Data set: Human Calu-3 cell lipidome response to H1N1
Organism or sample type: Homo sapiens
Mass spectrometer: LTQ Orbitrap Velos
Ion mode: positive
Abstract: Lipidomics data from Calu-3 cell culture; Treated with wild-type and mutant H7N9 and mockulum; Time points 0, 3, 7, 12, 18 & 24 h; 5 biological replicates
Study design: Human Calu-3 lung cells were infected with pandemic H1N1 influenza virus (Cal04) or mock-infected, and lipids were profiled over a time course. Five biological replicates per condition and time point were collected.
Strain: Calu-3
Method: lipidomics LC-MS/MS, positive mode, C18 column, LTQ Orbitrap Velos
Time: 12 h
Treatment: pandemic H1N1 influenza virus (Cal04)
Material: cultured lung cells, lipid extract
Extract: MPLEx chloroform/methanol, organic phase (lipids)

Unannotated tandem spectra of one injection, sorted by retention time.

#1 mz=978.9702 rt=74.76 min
564.737 (14%)
565.651 (30%)
574.523 (60%)
575.651 (36%)
593.604 (17%)
663.620 (17%)
673.746 (20%)
677.658 (32%)
678.669 (37%)
679.533 (31%)
691.712 (23%)
704.691 (59%)
705.841 (85%)
719.854 (26%)
852.035 (15%)
884.730 (17%)
893.851 (15%)
918.647 (80%)
943.955 (14%)
960.661 (83%)
961.846 (100%)
962.485 (21%)

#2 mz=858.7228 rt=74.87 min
184.006 (100%)
185.085 (23%)
186.006 (9%)
594.677 (5%)
673.718 (3%)
717.804 (5%)
798.847 (3%)
821.706 (3%)
823.683 (2%)
825.789 (3%)
840.651 (11%)
841.601 (9%)

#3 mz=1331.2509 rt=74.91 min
311.274 (8%)
395.276 (7%)
477.468 (6%)
503.679 (8%)
597.622 (6%)
660.802 (8%)
746.673 (7%)
782.923 (6%)
818.761 (6%)
862.325 (6%)
893.172 (10%)
954.794 (13%)
1177.510 (7%)
1219.151 (6%)
1269.409 (9%)
1271.697 (14%)
1273.116 (12%)
1287.164 (7%)
1288.556 (11%)
1296.408 (7%)
1313.709 (9%)
1315.155 (100%)

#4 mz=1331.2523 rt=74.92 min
309.250 (9%)
332.020 (14%)
509.431 (8%)
680.722 (21%)
842.043 (13%)
937.150 (39%)
960.717 (9%)
974.068 (45%)
993.852 (10%)
998.141 (26%)
1077.914 (26%)
1110.498 (11%)
1161.751 (24%)
1256.250 (9%)
1271.337 (24%)
1279.366 (17%)
1287.365 (53%)
1288.376 (60%)
1301.510 (21%)
1312.071 (24%)
1313.326 (92%)
1314.330 (100%)

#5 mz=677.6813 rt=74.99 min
155.173 (17%)
313.142 (12%)
341.335 (20%)
384.333 (13%)
387.336 (13%)
393.159 (13%)
464.361 (15%)
479.666 (15%)
583.204 (17%)
587.543 (14%)
592.476 (12%)
599.458 (23%)
617.328 (57%)
621.500 (65%)
635.576 (17%)
641.605 (15%)
642.549 (14%)
645.264 (12%)
654.535 (28%)
659.591 (100%)
660.401 (25%)
671.360 (14%)

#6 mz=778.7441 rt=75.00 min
106.882 (6%)
136.852 (6%)
138.852 (6%)
157.050 (6%)
184.073 (100%)
185.076 (21%)
186.077 (9%)
190.175 (5%)
373.236 (6%)
413.053 (6%)
697.926 (6%)
752.946 (6%)

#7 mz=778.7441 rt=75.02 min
184.022 (42%)
343.367 (23%)
354.764 (29%)
513.352 (21%)
535.481 (19%)
540.487 (20%)
593.503 (22%)
637.666 (23%)
645.287 (32%)
670.272 (28%)
680.870 (29%)
718.788 (20%)
720.889 (49%)
742.761 (53%)
747.422 (44%)
748.704 (47%)
752.891 (19%)
753.935 (52%)
755.060 (28%)
757.043 (47%)
760.775 (100%)
761.670 (36%)

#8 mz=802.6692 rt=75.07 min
183.983 (100%)
784.514 (3%)
785.628 (2%)

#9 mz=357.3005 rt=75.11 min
87.075 (5%)
113.100 (10%)
115.043 (8%)
133.047 (7%)
213.141 (9%)
231.193 (8%)
244.223 (11%)
245.177 (46%)
251.142 (4%)
269.089 (15%)
277.070 (7%)
281.173 (6%)
297.110 (31%)
299.215 (12%)
311.360 (22%)
312.138 (4%)
313.235 (8%)
314.218 (5%)
315.346 (18%)
339.268 (100%)
340.047 (13%)
340.892 (7%)

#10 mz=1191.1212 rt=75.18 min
284.885 (8%)
416.335 (14%)
790.690 (17%)
980.951 (29%)
1039.012 (24%)
1049.070 (7%)
1089.301 (12%)
1131.311 (69%)
1134.542 (11%)
1140.470 (41%)
1143.237 (13%)
1146.184 (16%)
1147.396 (20%)
1148.605 (31%)
1149.321 (15%)
1158.547 (7%)
1163.032 (19%)
1164.007 (20%)
1167.293 (16%)
1173.168 (100%)
1174.447 (22%)
1182.690 (19%)

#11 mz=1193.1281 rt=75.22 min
573.095 (15%)
668.736 (11%)
830.857 (15%)
882.783 (9%)
889.705 (11%)
891.037 (58%)
891.984 (64%)
892.985 (12%)
901.149 (17%)
918.903 (34%)
934.536 (17%)
954.437 (15%)
995.649 (15%)
1020.871 (13%)
1132.850 (14%)
1138.392 (9%)
1139.224 (12%)
1140.806 (11%)
1149.671 (18%)
1159.464 (16%)
1174.364 (13%)
1175.511 (100%)

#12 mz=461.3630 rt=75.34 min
141.131 (26%)
148.946 (11%)
155.122 (31%)
289.272 (48%)
303.237 (55%)
307.175 (37%)
321.292 (8%)
329.222 (8%)
342.986 (8%)
387.225 (8%)
401.255 (24%)
402.996 (21%)
404.327 (10%)
405.244 (15%)
415.290 (16%)
417.291 (14%)
425.191 (13%)
438.915 (9%)
443.308 (100%)
444.276 (53%)
445.258 (14%)
452.362 (21%)

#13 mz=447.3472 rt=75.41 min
141.090 (65%)
149.073 (6%)
289.100 (100%)
307.207 (33%)
429.438 (3%)
431.120 (2%)

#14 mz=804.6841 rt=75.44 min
183.986 (100%)
185.069 (9%)
566.829 (3%)
591.567 (5%)
663.737 (3%)
787.528 (4%)

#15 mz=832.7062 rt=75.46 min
184.039 (100%)
185.131 (22%)
186.073 (6%)
267.117 (3%)
355.076 (8%)
429.116 (2%)
539.599 (3%)
706.767 (3%)
720.696 (3%)
727.791 (2%)
735.639 (2%)
772.606 (3%)
786.787 (2%)
796.077 (4%)
798.729 (3%)
802.142 (3%)
809.006 (2%)
814.875 (16%)
815.761 (3%)
823.594 (3%)

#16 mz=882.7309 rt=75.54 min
183.995 (100%)
185.082 (3%)
410.331 (2%)
506.795 (2%)
597.615 (3%)
599.603 (5%)
600.644 (3%)
616.622 (5%)
625.781 (3%)
699.701 (5%)
770.871 (6%)
797.825 (3%)
822.242 (3%)
823.679 (7%)
848.147 (3%)
851.920 (3%)
854.781 (2%)
864.296 (7%)
865.097 (7%)
865.924 (3%)

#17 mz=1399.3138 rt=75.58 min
422.421 (6%)
477.517 (6%)
586.772 (7%)
668.709 (16%)
750.784 (7%)
751.982 (6%)
761.545 (7%)
814.852 (7%)
846.723 (7%)
942.250 (7%)
1035.316 (6%)
1035.953 (7%)
1055.220 (7%)
1233.293 (6%)
1340.884 (6%)
1363.659 (6%)
1373.268 (8%)
1375.811 (7%)
1381.670 (15%)
1382.666 (30%)
1383.469 (100%)
1392.122 (11%)

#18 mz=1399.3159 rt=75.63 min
541.566 (10%)
551.392 (8%)
621.575 (9%)
643.550 (9%)
685.331 (12%)
753.803 (11%)
824.221 (17%)
913.660 (12%)
954.133 (15%)
1020.069 (8%)
1028.272 (17%)
1036.340 (13%)
1039.579 (8%)
1090.382 (15%)
1230.162 (8%)
1286.280 (12%)
1312.236 (10%)
1340.241 (16%)
1341.351 (12%)
1343.708 (15%)
1381.469 (41%)
1382.384 (100%)

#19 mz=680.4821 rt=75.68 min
209.185 (4%)
407.440 (4%)
451.525 (6%)
479.931 (4%)
486.365 (4%)
520.264 (3%)
559.363 (4%)
568.200 (8%)
592.754 (4%)
614.630 (3%)
620.724 (5%)
623.281 (12%)
624.491 (48%)
625.274 (4%)
627.544 (3%)
644.453 (9%)
645.678 (3%)
648.396 (7%)
658.025 (4%)
659.250 (5%)
662.515 (82%)
663.478 (100%)

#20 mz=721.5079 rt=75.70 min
184.077 (100%)
184.958 (12%)
421.240 (4%)
437.344 (3%)
448.274 (4%)
533.474 (5%)
580.644 (3%)
581.641 (4%)
595.446 (7%)
657.352 (5%)
660.497 (8%)
661.553 (26%)
675.681 (5%)
685.473 (5%)
691.643 (4%)
692.642 (6%)
702.735 (19%)
703.587 (25%)
704.615 (8%)
705.225 (5%)
712.353 (5%)
713.199 (5%)

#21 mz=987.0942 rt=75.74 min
575.559 (14%)
577.571 (7%)
592.571 (5%)
603.602 (56%)
605.524 (8%)
659.665 (5%)
685.683 (14%)
687.782 (63%)
689.777 (18%)
713.681 (13%)
926.788 (17%)
927.579 (10%)
928.552 (9%)
942.228 (7%)
944.016 (6%)
946.552 (7%)
951.953 (8%)
957.411 (5%)
968.844 (35%)
969.871 (100%)
970.516 (9%)
978.126 (14%)

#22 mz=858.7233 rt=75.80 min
183.964 (100%)
184.976 (23%)
185.958 (6%)
602.484 (3%)
675.751 (3%)
717.809 (6%)
745.045 (2%)
746.815 (2%)
798.686 (6%)
823.875 (3%)
826.680 (2%)
840.819 (9%)
841.622 (16%)

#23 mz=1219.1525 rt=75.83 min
713.513 (28%)
807.357 (36%)
872.023 (25%)
918.038 (38%)
1029.618 (25%)
1066.727 (21%)
1082.263 (25%)
1085.209 (23%)
1133.998 (41%)
1157.042 (21%)
1162.258 (27%)
1163.334 (100%)
1164.316 (43%)
1174.455 (24%)
1176.576 (45%)
1177.537 (20%)
1187.507 (59%)
1199.549 (23%)
1200.203 (26%)
1201.315 (93%)
1208.990 (81%)
1210.545 (68%)

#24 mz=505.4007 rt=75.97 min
125.091 (4%)
251.208 (6%)
281.297 (4%)
333.208 (4%)
375.315 (5%)
378.358 (5%)
415.004 (5%)
417.164 (5%)
421.382 (4%)
428.448 (5%)
445.395 (22%)
446.404 (7%)
447.266 (22%)
449.359 (5%)
451.459 (4%)
459.865 (4%)
463.438 (4%)
469.394 (9%)
470.212 (4%)
487.400 (100%)
488.359 (50%)
496.851 (15%)

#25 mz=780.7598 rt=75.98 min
106.882 (56%)
128.974 (56%)
162.889 (51%)
179.947 (55%)
184.073 (100%)
194.209 (65%)
227.267 (69%)
263.172 (58%)
349.063 (63%)
444.280 (50%)
531.676 (67%)
545.870 (52%)
553.877 (53%)
755.542 (59%)

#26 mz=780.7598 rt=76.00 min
255.206 (10%)
269.758 (10%)
386.200 (10%)
395.324 (17%)
452.322 (10%)
458.365 (10%)
531.337 (11%)
549.160 (10%)
575.499 (12%)
597.555 (14%)
641.516 (8%)
650.554 (9%)
657.706 (9%)
717.783 (9%)
719.565 (9%)
721.500 (40%)
722.853 (10%)
737.834 (11%)
746.869 (8%)
762.744 (100%)
763.737 (78%)
768.118 (15%)

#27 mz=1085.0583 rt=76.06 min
390.401 (9%)
560.471 (7%)
627.675 (17%)
665.268 (12%)
716.476 (19%)
775.786 (5%)
832.667 (39%)
897.035 (24%)
900.011 (8%)
901.847 (15%)
952.626 (23%)
1024.450 (7%)
1025.125 (24%)
1036.351 (9%)
1039.364 (21%)
1043.618 (24%)
1048.065 (22%)
1049.181 (63%)
1051.495 (24%)
1061.375 (21%)
1067.125 (100%)
1075.641 (20%)

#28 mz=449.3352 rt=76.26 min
141.182 (16%)
142.174 (16%)
143.171 (5%)
179.077 (6%)
290.279 (18%)
291.217 (14%)
295.258 (6%)
307.106 (5%)
309.172 (5%)
335.233 (5%)
346.772 (6%)
351.738 (5%)
389.173 (24%)
390.237 (11%)
391.060 (11%)
407.389 (8%)
413.303 (9%)
421.311 (5%)
431.344 (100%)
432.362 (16%)
433.176 (8%)
445.183 (5%)

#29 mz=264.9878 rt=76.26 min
221.992 (9%)
222.976 (100%)
223.978 (51%)
224.978 (19%)
241.987 (3%)
247.972 (4%)
264.987 (64%)

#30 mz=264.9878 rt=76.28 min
125.158 (6%)
135.168 (6%)
148.989 (8%)
155.191 (3%)
159.099 (3%)
163.154 (5%)
177.137 (7%)
181.068 (5%)
192.121 (4%)
201.034 (5%)
206.246 (12%)
207.060 (6%)
219.105 (9%)
221.176 (11%)
222.249 (4%)
223.188 (10%)
229.106 (9%)
233.174 (4%)
236.968 (6%)
246.237 (11%)
247.202 (100%)
248.144 (10%)

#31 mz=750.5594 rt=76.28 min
95.086 (2%)
107.086 (2%)
109.101 (2%)
121.101 (2%)
125.000 (3%)
184.073 (100%)
185.077 (19%)
186.078 (7%)
387.287 (3%)
400.997 (2%)

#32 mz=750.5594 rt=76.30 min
184.025 (92%)
185.046 (10%)
186.049 (14%)
336.279 (8%)
361.319 (18%)
364.347 (64%)
387.292 (22%)
390.356 (57%)
626.029 (7%)
689.566 (6%)
690.548 (17%)
692.110 (15%)
705.263 (6%)
706.592 (11%)
707.605 (20%)
715.624 (6%)
718.446 (14%)
720.939 (8%)
728.053 (19%)
732.489 (100%)
733.573 (41%)
741.312 (14%)

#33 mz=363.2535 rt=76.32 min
99.125 (30%)
149.034 (23%)
177.195 (3%)
195.139 (10%)
247.061 (100%)
251.119 (5%)
265.225 (19%)
285.218 (3%)
291.275 (3%)
301.312 (3%)
303.031 (29%)
304.191 (3%)
305.083 (12%)
307.348 (4%)
317.256 (6%)
321.261 (6%)
327.320 (6%)
334.263 (3%)
335.295 (3%)
345.286 (56%)
346.303 (19%)
354.980 (3%)

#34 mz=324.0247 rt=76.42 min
222.976 (42%)
264.003 (39%)
264.987 (100%)

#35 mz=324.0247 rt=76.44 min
168.136 (4%)
194.202 (2%)
212.164 (4%)
250.303 (2%)
263.163 (4%)
264.062 (100%)
264.964 (41%)
266.246 (5%)
267.144 (3%)
268.214 (5%)
278.187 (3%)
281.163 (4%)
288.211 (2%)
292.066 (3%)
295.208 (3%)
305.247 (22%)
306.133 (25%)
307.119 (5%)

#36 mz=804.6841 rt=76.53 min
183.979 (100%)
605.464 (3%)
621.691 (3%)
782.891 (2%)
787.614 (4%)

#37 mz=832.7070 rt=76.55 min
184.031 (100%)
185.030 (23%)
186.081 (6%)
281.124 (4%)
355.134 (9%)
448.533 (2%)
796.328 (4%)
799.366 (5%)
802.187 (2%)
808.123 (3%)
810.058 (2%)
814.845 (12%)
815.694 (7%)
823.384 (4%)

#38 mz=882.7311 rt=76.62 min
183.996 (100%)
508.346 (4%)
594.533 (3%)
599.773 (2%)
600.633 (5%)
614.499 (2%)
616.644 (8%)
625.541 (3%)
770.812 (3%)
780.851 (2%)
822.748 (4%)
823.615 (7%)
864.881 (6%)

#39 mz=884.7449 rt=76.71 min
183.960 (100%)
185.038 (15%)
186.033 (8%)
601.565 (5%)
618.767 (4%)
626.895 (5%)
627.617 (6%)
698.729 (3%)
699.386 (4%)
743.608 (8%)
754.773 (4%)
772.681 (5%)
822.685 (6%)
823.419 (4%)
824.785 (7%)
825.567 (7%)
840.841 (6%)
848.899 (7%)
852.119 (4%)
866.116 (7%)
866.931 (23%)
867.754 (16%)

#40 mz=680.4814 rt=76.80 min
296.206 (6%)
438.369 (6%)
563.497 (7%)
568.399 (7%)
603.406 (13%)
618.170 (5%)
619.661 (9%)
620.300 (5%)
623.525 (10%)
624.532 (70%)
635.422 (7%)
637.486 (15%)
644.519 (10%)
645.276 (10%)
648.497 (5%)
650.570 (11%)
651.378 (5%)
661.764 (9%)
662.457 (100%)
663.434 (80%)
664.435 (8%)
669.213 (7%)

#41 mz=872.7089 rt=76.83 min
183.985 (100%)
185.110 (4%)
464.211 (3%)
489.392 (3%)
493.457 (3%)
573.727 (3%)
575.698 (4%)
599.539 (8%)
687.145 (6%)
687.836 (3%)
689.699 (3%)
748.794 (3%)
771.763 (3%)
799.635 (3%)
812.017 (3%)
812.974 (4%)
837.794 (12%)
838.847 (3%)
840.446 (5%)
844.171 (6%)
854.763 (19%)
855.768 (39%)

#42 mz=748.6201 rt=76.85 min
184.021 (100%)
185.010 (8%)
186.099 (3%)
283.339 (3%)
364.263 (17%)
385.293 (5%)
548.455 (4%)
549.399 (2%)
563.647 (4%)
565.663 (2%)
607.705 (5%)
688.313 (4%)
713.680 (2%)
729.846 (6%)
730.654 (20%)
731.600 (11%)

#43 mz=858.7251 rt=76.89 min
183.967 (100%)
184.993 (17%)
186.086 (9%)
675.581 (3%)
823.816 (3%)
840.140 (3%)
840.993 (15%)
841.677 (16%)

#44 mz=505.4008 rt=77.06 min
123.095 (6%)
239.145 (6%)
283.167 (6%)
393.370 (5%)
400.983 (6%)
407.440 (5%)
420.327 (6%)
425.415 (4%)
427.446 (4%)
429.198 (5%)
443.319 (4%)
445.347 (24%)
446.439 (7%)
447.363 (9%)
459.369 (10%)
463.241 (5%)
464.320 (4%)
469.521 (7%)
476.674 (6%)
487.463 (100%)
488.362 (53%)
497.123 (16%)

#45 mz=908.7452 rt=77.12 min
184.063 (100%)
392.484 (14%)
430.270 (17%)
523.540 (15%)
607.585 (59%)
608.730 (13%)
625.610 (23%)
626.557 (17%)
627.602 (18%)
652.535 (14%)
723.579 (20%)
797.038 (16%)
848.812 (24%)
849.847 (100%)
850.773 (26%)
866.364 (15%)
872.157 (20%)
876.736 (24%)
879.004 (23%)
890.539 (55%)
891.616 (33%)
899.258 (29%)

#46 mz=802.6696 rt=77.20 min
183.998 (100%)
742.869 (3%)
781.330 (2%)
784.811 (7%)

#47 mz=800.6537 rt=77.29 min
183.983 (100%)
185.963 (3%)
377.435 (2%)
451.421 (2%)
562.613 (2%)
563.277 (3%)
659.698 (6%)
677.629 (4%)
741.043 (8%)
741.665 (7%)
757.789 (6%)
758.688 (5%)
764.891 (5%)
769.993 (5%)
770.984 (6%)
772.168 (4%)
772.926 (5%)
780.869 (3%)
782.630 (16%)
783.404 (12%)
792.937 (3%)

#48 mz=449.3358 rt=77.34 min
141.177 (7%)
142.133 (11%)
179.100 (4%)
223.094 (4%)
289.205 (4%)
290.236 (15%)
291.131 (13%)
309.256 (5%)
347.231 (8%)
375.358 (4%)
389.169 (23%)
390.191 (8%)
391.102 (12%)
396.468 (5%)
405.460 (4%)
407.075 (8%)
413.317 (8%)
415.131 (4%)
417.300 (5%)
421.352 (5%)
431.294 (100%)
432.212 (26%)

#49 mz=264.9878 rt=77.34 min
221.992 (8%)
222.976 (100%)
223.978 (50%)
224.979 (17%)
241.987 (3%)
247.972 (4%)
264.987 (65%)

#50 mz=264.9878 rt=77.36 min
109.143 (4%)
123.149 (4%)
137.104 (6%)
149.135 (6%)
151.038 (11%)
163.022 (4%)
165.067 (3%)
167.112 (4%)
169.196 (3%)
181.165 (7%)
191.150 (6%)
193.150 (3%)
205.131 (22%)
207.035 (5%)
209.141 (8%)
219.080 (17%)
220.950 (4%)
229.218 (15%)
236.079 (3%)
246.190 (22%)
247.236 (100%)
248.166 (11%)

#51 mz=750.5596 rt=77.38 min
183.942 (76%)
185.062 (7%)
361.311 (8%)
364.280 (28%)
365.179 (13%)
375.434 (7%)
387.409 (12%)
390.400 (9%)
408.847 (8%)
492.346 (9%)
652.408 (7%)
653.384 (11%)
690.579 (14%)
691.916 (32%)
692.958 (7%)
707.441 (43%)
709.189 (8%)
714.196 (9%)
720.755 (8%)
731.691 (11%)
732.521 (100%)
733.389 (29%)

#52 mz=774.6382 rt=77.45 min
183.979 (100%)
390.309 (3%)
714.691 (4%)
731.451 (4%)
756.863 (9%)
757.593 (4%)

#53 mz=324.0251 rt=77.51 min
135.990 (4%)
167.062 (3%)
173.114 (2%)
211.936 (3%)
234.018 (3%)
253.062 (4%)
263.208 (4%)
263.951 (100%)
264.970 (56%)
265.971 (4%)
268.249 (5%)
274.090 (2%)
280.205 (4%)
282.276 (4%)
296.139 (5%)
303.192 (4%)
305.184 (22%)
306.185 (39%)
307.196 (11%)

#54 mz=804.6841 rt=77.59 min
183.988 (100%)
185.008 (4%)
591.439 (5%)
745.651 (3%)
786.652 (6%)
787.688 (3%)
795.795 (2%)

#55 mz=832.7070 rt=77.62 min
183.964 (100%)
185.035 (28%)
185.984 (7%)
281.032 (2%)
355.125 (6%)
594.683 (3%)
649.757 (5%)
691.723 (2%)
705.401 (3%)
772.469 (6%)
773.506 (3%)
800.410 (2%)
814.907 (14%)

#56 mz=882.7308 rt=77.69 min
183.993 (100%)
599.556 (3%)
600.601 (2%)
614.545 (4%)
616.593 (5%)
625.541 (3%)
626.794 (2%)
642.593 (2%)
697.335 (3%)
822.757 (4%)
823.705 (13%)
846.904 (2%)
861.243 (2%)
864.546 (8%)
865.631 (5%)

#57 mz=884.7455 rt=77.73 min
183.978 (100%)
184.925 (3%)
478.389 (2%)
504.526 (3%)
505.494 (5%)
572.624 (3%)
601.948 (4%)
627.526 (2%)
701.851 (3%)
770.427 (2%)
772.818 (3%)
799.828 (2%)
824.524 (6%)
826.697 (2%)
838.893 (3%)
840.640 (3%)
842.753 (2%)
846.182 (3%)
849.225 (3%)
866.076 (7%)
867.336 (22%)
875.973 (3%)

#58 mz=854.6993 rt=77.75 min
183.996 (82%)
586.495 (2%)
588.534 (4%)
592.539 (2%)
598.523 (3%)
600.613 (2%)
647.692 (2%)
784.951 (2%)
794.630 (19%)
795.631 (100%)
796.655 (7%)
807.015 (3%)
811.562 (4%)
818.946 (2%)
833.482 (2%)
836.231 (8%)
837.550 (38%)
838.805 (6%)

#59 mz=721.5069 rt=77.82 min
183.987 (100%)
185.182 (5%)
256.221 (4%)
511.472 (6%)
533.303 (4%)
551.910 (4%)
553.425 (5%)
567.201 (5%)
569.345 (5%)
580.546 (5%)
594.499 (4%)
595.393 (9%)
603.337 (4%)
622.662 (4%)
661.492 (22%)
670.217 (8%)
685.695 (4%)
702.719 (8%)
703.551 (26%)
704.673 (9%)
707.954 (4%)
712.771 (4%)

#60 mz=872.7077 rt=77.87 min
183.975 (100%)
184.861 (6%)
464.398 (6%)
490.458 (3%)
492.427 (4%)
575.510 (3%)
608.545 (4%)
616.547 (4%)
739.339 (3%)
812.742 (9%)
813.609 (11%)
829.742 (5%)
835.411 (4%)
837.944 (6%)
840.748 (4%)
842.613 (6%)
843.959 (3%)
854.106 (10%)
854.844 (18%)
855.747 (21%)
863.736 (5%)
866.807 (5%)

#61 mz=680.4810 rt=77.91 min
255.104 (13%)
300.194 (9%)
311.723 (11%)
397.121 (11%)
436.514 (10%)
510.023 (10%)
518.250 (8%)
554.523 (8%)
617.586 (14%)
620.427 (22%)
622.563 (11%)
623.820 (25%)
624.609 (23%)
634.697 (15%)
635.495 (12%)
637.764 (13%)
644.505 (10%)
649.366 (15%)
657.999 (21%)
662.387 (100%)
663.505 (81%)
671.159 (10%)

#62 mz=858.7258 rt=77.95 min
184.011 (100%)
185.023 (14%)
186.004 (5%)
593.580 (2%)
798.255 (3%)
840.759 (6%)
841.577 (8%)

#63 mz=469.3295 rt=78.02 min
213.110 (14%)
329.165 (61%)
359.093 (19%)
367.276 (10%)
387.278 (12%)
395.237 (9%)
409.284 (76%)
410.250 (36%)
411.187 (21%)
426.094 (13%)
427.167 (18%)
430.672 (10%)
433.332 (12%)
441.056 (9%)
451.347 (100%)
452.325 (60%)
460.087 (19%)
